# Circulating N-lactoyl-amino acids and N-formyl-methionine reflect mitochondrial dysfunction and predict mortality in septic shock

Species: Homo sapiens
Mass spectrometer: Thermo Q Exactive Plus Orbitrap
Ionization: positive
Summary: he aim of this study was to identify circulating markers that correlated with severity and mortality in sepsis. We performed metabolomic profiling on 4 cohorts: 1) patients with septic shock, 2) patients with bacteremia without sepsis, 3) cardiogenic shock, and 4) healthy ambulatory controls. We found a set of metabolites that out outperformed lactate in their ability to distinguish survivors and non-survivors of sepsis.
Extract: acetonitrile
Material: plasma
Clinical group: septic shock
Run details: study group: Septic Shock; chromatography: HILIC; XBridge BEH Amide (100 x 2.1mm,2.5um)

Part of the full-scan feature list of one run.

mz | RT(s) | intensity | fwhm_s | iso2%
802.519 | 373 | 5.9e5 | 7 | -
978.004 | 373 | 5.7e5 | 9 | -
843.521 | 373 | 5.7e5 | 5 | -
87.218 | 373 | 5.4e5 | 6 | -
961.466 | 373 | 4.9e5 | 10 | -
555.000 | 373 | 4.6e5 | 6 | -
686.436 | 373 | 4.5e5 | 8 | -
932.445 | 373 | 4.1e5 | 28 | -
93.667 | 373 | 4.0e5 | 5 | -
604.433 | 373 | 3.8e5 | 31 | -
278.944 | 373 | 3.4e5 | 36 | -
87.749 | 373 | 2.8e5 | 33 | -
96.329 | 373 | 2.5e5 | 9 | -
72.220 | 373 | 2.4e5 | 5 | -
524.953 | 373 | 2.3e5 | 8 | -
780.420 | 373 | 2.3e5 | 22 | -
104.408 | 373 | 1.8e5 | 9 | -
633.454 | 374 | 1.1e6 | 29 | -
510.449 | 374 | 9.1e5 | 28 | -
251.983 | 374 | 5.8e5 | 18 | -
187.010 | 374 | 5.1e5 | 17 | -
457.467 | 374 | 4.4e5 | 9 | -
884.522 | 374 | 4.1e5 | 14 | -
788.936 | 374 | 2.6e5 | 10 | -
978.507 | 374 | 2.4e5 | 10 | -
123.003 | 374 | 2.3e5 | 18 | -
71.658 | 374 | 2.2e5 | 17 | -
360.947 | 374 | 2.0e5 | 29 | -
128.958 | 376 | 1.1e6 | 29 | -
128.959 | 376 | 1.1e6 | 31 | -
586.891 | 376 | 9.3e5 | 5 | -
602.922 | 376 | 7.0e5 | 20 | -
914.903 | 376 | 6.1e5 | 22 | -
251.952 | 376 | 5.3e5 | 7 | -
294.939 | 376 | 4.9e5 | 31 | -
169.980 | 376 | 2.8e5 | 33 | -
128.949 | 377 | 9.0e5 | 6 | -
504.888 | 377 | 7.9e5 | 3 | -
438.916 | 377 | 7.3e5 | 10 | -
422.885 | 377 | 7.0e5 | 3 | -
356.913 | 377 | 6.0e5 | 3 | -
400.903 | 377 | 5.2e5 | 7 | -
460.924 | 377 | 4.9e5 | 5 | -
482.906 | 377 | 4.0e5 | 21 | -
208.939 | 377 | 2.2e5 | 8 | -
140.068 | 378 | 9.2e5 | 5 | -
296.918 | 378 | 5.2e5 | 5 | -
380.875 | 378 | 3.3e5 | 6 | -
402.882 | 378 | 2.8e5 | 6 | -
78.956 | 378 | 1.9e5 | 8 | -
380.900 | 378 | 1.9e5 | 6 | -
329.083 | 378 | 1.7e5 | 3 | -
486.865 | 378 | 1.6e5 | 6 | -
146.118 | 378 | 1.6e5 | 7 | -
102.091 | 379 | 9.2e5 | 17 | -
486.977 | 379 | 8.6e5 | 7 | 12
244.079 | 379 | 7.5e5 | 5 | -
503.009 | 379 | 4.7e5 | 6 | -
545.019 | 379 | 4.2e5 | 3 | -
548.978 | 379 | 3.1e5 | 6 | -
568.980 | 379 | 3.0e5 | 6 | -
370.999 | 379 | 2.6e5 | 8 | -
570.959 | 379 | 2.3e5 | 7 | -
173.129 | 379 | 1.9e5 | 6 | -
654.941 | 379 | 1.7e5 | 3 | -
592.941 | 379 | 1.5e5 | 7 | -
546.998 | 379 | 1.4e5 | 5 | -
676.923 | 379 | 1.1e5 | 7 | -
290.160 | 379 | 5.9e4 | 7 | -
176.103 | 380 | 1.1e6 | 6 | -
717.055 | 380 | 9.1e5 | 4 | 35
441.034 | 380 | 8.6e5 | 5 | -
159.076 | 380 | 7.0e5 | 6 | -
739.037 | 380 | 5.8e5 | 5 | 46
155.043 | 380 | 4.2e5 | 6 | -
353.023 | 380 | 3.3e5 | 5 | -
222.080 | 380 | 3.2e5 | 5 | -
375.005 | 380 | 2.8e5 | 6 | -
151.048 | 380 | 2.7e5 | 7 | -
162.076 | 380 | 2.1e5 | 11 | -
78.765 | 380 | 1.7e5 | 5 | -
263.056 | 380 | 1.7e5 | 7 | -
396.987 | 380 | 1.7e5 | 4 | -
259.061 | 380 | 1.5e5 | 5 | -
779.028 | 380 | 1.5e5 | 5 | -
231.066 | 380 | 1.3e5 | 5 | -
209.073 | 380 | 1.2e5 | 6 | -
229.050 | 380 | 1.2e5 | 5 | -
389.973 | 380 | 1.1e5 | 6 | -
197.053 | 380 | 1.1e5 | 6 | -
262.081 | 380 | 1.0e5 | 5 | -
271.090 | 380 | 8.7e4 | 5 | -
171.090 | 380 | 7.1e4 | 19 | -
494.267 | 380 | 6.7e4 | 13 | -
290.269 | 380 | 5.8e4 | 7 | -
109.076 | 380 | 5.4e4 | 19 | -
116.107 | 380 | 4.7e4 | 21 | -
288.119 | 381 | 2.9e5 | 8 | -
165.051 | 381 | 2.9e5 | 8 | -
109.060 | 381 | 2.3e5 | 22 | -
148.060 | 381 | 2.2e5 | 7 | -
159.113 | 381 | 2.1e5 | 8 | -
285.069 | 381 | 1.7e5 | 5 | -
227.064 | 381 | 1.5e5 | 5 | -
367.991 | 381 | 1.4e5 | 7 | -
261.077 | 381 | 1.1e5 | 6 | -
263.087 | 381 | 9.7e4 | 8 | -
330.098 | 381 | 8.0e4 | 8 | -
142.035 | 381 | 7.5e4 | 5 | -
202.069 | 381 | 5.1e4 | 10 | -
205.086 | 381 | 5.0e4 | 19 | -
327.008 | 381 | 4.9e4 | 18 | -
157.074 | 382 | 2.7e5 | 16 | -
185.032 | 382 | 1.1e5 | 6 | -
375.139 | 382 | 1.0e5 | 5 | -
111.068 | 382 | 4.5e4 | 17 | -
359.124 | 384 | 2.6e5 | 17 | -
86.096 | 384 | 1.8e5 | 26 | -
430.162 | 384 | 1.3e5 | 21 | -
93.045 | 384 | 1.1e5 | 16 | -
81.045 | 384 | 8.6e4 | 23 | -
464.882 | 384 | 6.8e4 | 7 | -
501.199 | 384 | 6.3e4 | 19 | -
115.087 | 384 | 5.1e4 | 22 | -
327.679 | 384 | 5.0e4 | 8 | -
136.076 | 384 | 4.9e4 | 16 | -
314.147 | 384 | 4.4e4 | 18 | -
129.139 | 384 | 4.0e4 | 7 | -
171.169 | 385 | 7.8e5 | 24 | -
343.650 | 385 | 3.3e5 | 15 | -
180.898 | 385 | 3.1e5 | 5 | -
340.882 | 385 | 2.9e5 | 10 | -
158.916 | 385 | 2.8e5 | 5 | -
162.113 | 385 | 2.5e5 | 23 | -
263.124 | 385 | 1.9e5 | 8 | -
95.060 | 385 | 1.3e5 | 22 | -
128.950 | 385 | 9.9e4 | 7 | -
386.124 | 385 | 9.1e4 | 17 | -
311.666 | 385 | 8.5e4 | 19 | -
462.878 | 385 | 6.3e4 | 6 | -
184.920 | 385 | 6.0e4 | 9 | -
161.129 | 385 | 5.2e4 | 21 | -
570.847 | 385 | 4.2e4 | 9 | -
488.705 | 385 | 3.9e4 | 9 | -
257.074 | 386 | 4.1e5 | 11 | -
279.056 | 386 | 1.6e5 | 6 | -
188.176 | 386 | 9.4e4 | 18 | -
82.052 | 386 | 8.9e4 | 16 | -
301.038 | 386 | 8.6e4 | 6 | -
84.081 | 386 | 8.2e4 | 22 | -
279.044 | 386 | 6.2e4 | 5 | -
265.116 | 386 | 5.5e4 | 13 | -
323.020 | 386 | 5.1e4 | 5 | -
349.172 | 386 | 4.7e4 | 10 | -
349.111 | 387 | 1.7e5 | 6 | -
257.062 | 387 | 1.2e5 | 6 | -
399.128 | 387 | 1.2e5 | 10 | -
189.123 | 387 | 1.1e5 | 6 | -
135.096 | 387 | 7.2e4 | 18 | -
213.048 | 387 | 5.1e4 | 6 | -
89.042 | 387 | 4.8e4 | 10 | -
124.087 | 389 | 4.6e5 | 25 | -
194.033 | 389 | 2.7e5 | 12 | -
371.187 | 389 | 1.9e5 | 12 | -
111.055 | 389 | 1.9e5 | 23 | -
191.066 | 389 | 1.8e5 | 11 | -
337.153 | 389 | 1.5e5 | 11 | -
288.004 | 389 | 8.1e4 | 11 | -
250.892 | 389 | 7.2e4 | 9 | -
145.134 | 389 | 4.1e4 | 16 | -
275.072 | 389 | 4.0e4 | 6 | -
368.002 | 390 | 2.2e5 | 7 | -
392.116 | 390 | 2.0e5 | 12 | -
145.097 | 390 | 1.7e5 | 6 | -
108.056 | 390 | 1.2e5 | 21 | -
462.176 | 390 | 9.6e4 | 11 | -
395.117 | 390 | 9.3e4 | 11 | -
112.087 | 390 | 6.9e4 | 19 | -
224.095 | 390 | 6.3e4 | 17 | -
229.130 | 390 | 4.5e4 | 12 | -
346.020 | 391 | 8.0e5 | 9 | -
365.203 | 391 | 5.8e4 | 5 | -
342.017 | 391 | 5.7e4 | 7 | -
320.035 | 392 | 4.4e5 | 6 | -
260.074 | 392 | 1.2e5 | 7 | -
244.129 | 392 | 1.0e5 | 5 | -
285.120 | 392 | 7.6e4 | 6 | -
135.081 | 392 | 5.9e4 | 22 | -
500.962 | 392 | 5.7e4 | 7 | -
101.035 | 392 | 4.8e4 | 12 | -
271.104 | 392 | 4.0e4 | 7 | -
132.066 | 393 | 8.5e5 | 4 | -
191.103 | 393 | 7.9e5 | 12 | -
129.066 | 393 | 7.5e5 | 22 | -
382.837 | 393 | 6.5e5 | 5 | -
84.045 | 393 | 5.7e5 | 12 | -
435.017 | 393 | 5.5e5 | 5 | 13
172.072 | 393 | 4.9e5 | 24 | -
284.870 | 393 | 4.8e5 | 7 | -
114.066 | 393 | 4.6e5 | 26 | -
137.983 | 393 | 4.4e5 | 4 | -
205.118 | 393 | 4.0e5 | 24 | -
102.055 | 393 | 3.8e5 | 6 | -
183.965 | 393 | 3.7e5 | 5 | -
157.061 | 393 | 3.5e5 | 19 | -
456.999 | 393 | 3.3e5 | 6 | -
74.097 | 393 | 3.3e5 | 22 | -
241.070 | 393 | 3.2e5 | 7 | -
306.852 | 393 | 3.2e5 | 7 | -
364.171 | 393 | 3.0e5 | 5 | -
317.056 | 393 | 2.9e5 | 21 | -
263.088 | 393 | 2.9e5 | 4 | -
413.035 | 393 | 2.7e5 | 5 | -
318.674 | 393 | 2.5e5 | 16 | -
404.819 | 393 | 2.5e5 | 5 | -
502.787 | 393 | 2.4e5 | 5 | -
205.082 | 393 | 2.3e5 | 5 | -
257.933 | 393 | 2.3e5 | 4 | -
189.087 | 393 | 2.2e5 | 5 | -
247.637 | 393 | 2.2e5 | 17 | -
144.934 | 393 | 2.0e5 | 5 | -
238.092 | 393 | 2.0e5 | 6 | -
240.906 | 393 | 1.8e5 | 4 | -
278.862 | 393 | 1.8e5 | 5 | -
125.071 | 393 | 1.7e5 | 18 | -
337.142 | 393 | 1.6e5 | 6 | -
217.082 | 393 | 1.6e5 | 5 | -
264.884 | 393 | 1.6e5 | 5 | -
158.913 | 393 | 1.6e5 | 5 | -
136.022 | 393 | 1.4e5 | 23 | -
524.769 | 393 | 1.3e5 | 5 | -
106.050 | 393 | 1.3e5 | 9 | -
274.092 | 393 | 1.3e5 | 5 | -
286.104 | 393 | 1.3e5 | 6 | -
114.055 | 393 | 1.3e5 | 6 | -
330.599 | 393 | 1.3e5 | 6 | -
133.061 | 393 | 1.2e5 | 10 | -
132.077 | 393 | 1.2e5 | 17 | -
478.980 | 393 | 1.2e5 | 7 | -
292.103 | 393 | 1.1e5 | 4 | -
203.103 | 393 | 1.1e5 | 5 | -
120.066 | 393 | 1.0e5 | 21 | -
576.947 | 393 | 1.0e5 | 5 | -
171.076 | 393 | 1.0e5 | 16 | -
214.032 | 393 | 1.0e5 | 6 | -
192.050 | 393 | 9.8e4 | 6 | -
172.133 | 393 | 9.5e4 | 18 | -
97.040 | 393 | 8.8e4 | 22 | -
346.844 | 393 | 8.8e4 | 7 | -
146.045 | 393 | 8.7e4 | 5 | -
123.055 | 393 | 8.6e4 | 23 | -
115.050 | 393 | 8.4e4 | 22 | -
250.988 | 393 | 8.3e4 | 7 | -
176.067 | 393 | 8.2e4 | 6 | -
384.832 | 393 | 8.2e4 | 5 | -
128.071 | 393 | 7.8e4 | 15 | -
408.180 | 393 | 7.4e4 | 9 | -
166.916 | 393 | 7.3e4 | 7 | -
182.081 | 393 | 6.8e4 | 7 | -
120.011 | 393 | 6.8e4 | 9 | -
318.129 | 393 | 6.6e4 | 10 | -
360.150 | 393 | 6.2e4 | 6 | -
90.055 | 393 | 6.1e4 | 21 | -
243.134 | 393 | 5.8e4 | 6 | -
96.044 | 393 | 5.8e4 | 18 | -
219.098 | 393 | 5.8e4 | 7 | -
348.070 | 393 | 5.7e4 | 13 | -
375.187 | 393 | 5.7e4 | 7 | -
112.051 | 393 | 5.4e4 | 12 | -
194.103 | 393 | 5.4e4 | 15 | -
364.142 | 393 | 5.4e4 | 6 | -
279.159 | 393 | 5.3e4 | 19 | -
266.106 | 393 | 5.2e4 | 11 | -
481.132 | 393 | 5.2e4 | 15 | -
175.108 | 393 | 5.1e4 | 10 | -
275.095 | 393 | 5.0e4 | 4 | -
311.124 | 393 | 4.9e4 | 6 | -
87.055 | 393 | 4.8e4 | 17 | -
240.629 | 393 | 4.6e4 | 14 | -
217.107 | 393 | 4.6e4 | 12 | -
117.066 | 393 | 4.5e4 | 16 | -
154.061 | 393 | 4.5e4 | 10 | -
188.092 | 393 | 4.3e4 | 9 | -
310.132 | 393 | 4.2e4 | 6 | -
221.077 | 393 | 4.2e4 | 6 | -
143.118 | 395 | 6.9e5 | 10 | -
114.091 | 395 | 4.7e5 | 25 | -
75.055 | 395 | 3.8e5 | 18 | -
93.065 | 395 | 1.9e5 | 24 | -
100.112 | 395 | 1.9e5 | 18 | -
144.982 | 395 | 1.7e5 | 12 | -
231.098 | 395 | 1.6e5 | 6 | -
180.894 | 395 | 1.3e5 | 7 | -
85.040 | 395 | 1.2e5 | 24 | -
100.076 | 395 | 1.2e5 | 23 | -
70.065 | 395 | 1.1e5 | 6 | -
255.634 | 395 | 1.1e5 | 16 | -
350.765 | 395 | 9.6e4 | 5 | -
363.224 | 395 | 9.4e4 | 7 | -
300.844 | 395 | 8.5e4 | 6 | -
89.035 | 395 | 7.8e4 | 7 | -
230.116 | 395 | 7.4e4 | 5 | -
153.159 | 395 | 7.2e4 | 22 | -
309.130 | 395 | 6.9e4 | 5 | -
168.096 | 395 | 5.6e4 | 18 | -
204.123 | 395 | 5.3e4 | 19 | -
122.071 | 395 | 5.3e4 | 16 | -
322.826 | 395 | 5.2e4 | 6 | -
72.045 | 395 | 5.1e4 | 18 | -
134.118 | 395 | 5.0e4 | 16 | -
126.055 | 395 | 4.9e4 | 17 | -
97.076 | 395 | 4.9e4 | 17 | -
146.081 | 395 | 4.5e4 | 16 | -
141.066 | 395 | 4.4e4 | 17 | -
128.046 | 395 | 4.0e4 | 12 | -
286.140 | 396 | 1.5e5 | 9 | -
247.129 | 396 | 5.4e4 | 5 | -
136.062 | 396 | 5.4e4 | 19 | -
172.097 | 396 | 5.3e4 | 17 | -
138.066 | 396 | 5.1e4 | 15 | -
122.081 | 397 | 9.8e5 | 16 | -
204.913 | 397 | 3.1e5 | 9 | -
246.924 | 397 | 2.1e5 | 7 | -
270.885 | 397 | 1.2e5 | 7 | -
388.855 | 397 | 6.6e4 | 7 | -
248.139 | 397 | 6.2e4 | 18 | -
204.111 | 398 | 1.6e5 | 5 | -
365.174 | 398 | 1.1e5 | 7 | -
131.081 | 400 | 6.1e5 | 4 | -
349.017 | 401 | 6.7e5 | 25 | -
75.947 | 401 | 5.1e5 | 12 | -
88.038 | 401 | 2.3e5 | 9 | -
101.071 | 401 | 2.3e5 | 27 | -
124.037 | 401 | 1.6e5 | 13 | -
143.082 | 402 | 8.6e5 | 7 | -
645.118 | 402 | 7.9e5 | 17 | -
73.399 | 402 | 3.0e5 | 7 | -
101.047 | 402 | 2.7e5 | 6 | -
391.284 | 402 | 2.5e5 | 8 | -
638.101 | 402 | 2.1e5 | 7 | -
134.045 | 402 | 2.0e5 | 12 | -
176.055 | 402 | 1.8e5 | 8 | -
74.060 | 402 | 1.7e5 | 31 | -
205.082 | 402 | 1.7e5 | 19 | -
73.273 | 403 | 1.1e6 | 8 | -
166.026 | 403 | 9.9e5 | 5 | -
331.547 | 403 | 9.8e5 | 5 | -
86.060 | 403 | 8.8e5 | 6 | -
175.031 | 403 | 8.4e5 | 5 | -
627.128 | 403 | 6.1e5 | 6 | -
146.044 | 403 | 5.2e5 | 7 | -
140.002 | 403 | 3.2e5 | 7 | -
676.047 | 403 | 2.8e5 | 7 | -
73.524 | 403 | 2.4e5 | 7 | -
236.090 | 403 | 1.8e5 | 10 | -
991.120 | 404 | 1.1e6 | 5 | -
287.055 | 404 | 1.1e6 | 5 | -
661.583 | 404 | 8.3e5 | 5 | -
826.101 | 404 | 8.2e5 | 5 | -
339.036 | 404 | 5.8e5 | 8 | -
390.082 | 404 | 4.7e5 | 5 | -
82.759 | 404 | 4.1e5 | 6 | -
77.800 | 404 | 3.8e5 | 5 | -
310.071 | 404 | 3.3e5 | 7 | -
292.760 | 404 | 3.2e5 | 7 | -
376.064 | 404 | 2.7e5 | 5 | -
70.065 | 404 | 2.0e5 | 7 | -
77.799 | 404 | 1.9e5 | 8 | -
73.563 | 404 | 1.8e5 | 5 | -
175.071 | 404 | 1.6e5 | 8 | -
349.054 | 405 | 9.2e5 | 6 | -
429.012 | 405 | 3.6e5 | 7 | -
83.060 | 405 | 3.6e5 | 26 | -
683.064 | 405 | 3.2e5 | 15 | -
507.055 | 405 | 2.5e5 | 6 | -
75.946 | 405 | 1.8e5 | 10 | -
85.076 | 405 | 1.7e5 | 12 | -
217.082 | 405 | 1.6e5 | 15 | -
203.139 | 405 | 1.4e5 | 13 | -
78.768 | 407 | 2.8e5 | 20 | -
369.001 | 407 | 2.1e5 | 18 | -
81.045 | 408 | 1.2e5 | 54 | -
315.055 | 409 | 5.6e5 | 15 | -
351.013 | 409 | 2.7e5 | 18 | -
229.118 | 409 | 2.0e5 | 13 | -
975.155 | 409 | 1.6e5 | 12 | -
315.138 | 409 | 1.5e5 | 11 | -
317.065 | 409 | 1.5e5 | 13 | -
937.207 | 409 | 1.4e5 | 8 | -
162.113 | 409 | 1.2e5 | 27 | -
352.162 | 409 | 1.1e5 | 8 | -
72.081 | 409 | 9.7e4 | 107 | -
80.050 | 410 | 3.6e5 | 82 | -
315.050 | 410 | 2.8e5 | 12 | -
293.263 | 410 | 1.3e5 | 8 | -
318.674 | 410 | 1.2e5 | 13 | -
276.196 | 410 | 9.0e4 | 37 | -
350.640 | 410 | 7.8e4 | 12 | -
279.102 | 410 | 5.7e4 | 7 | -
290.378 | 410 | 5.4e4 | 7 | -
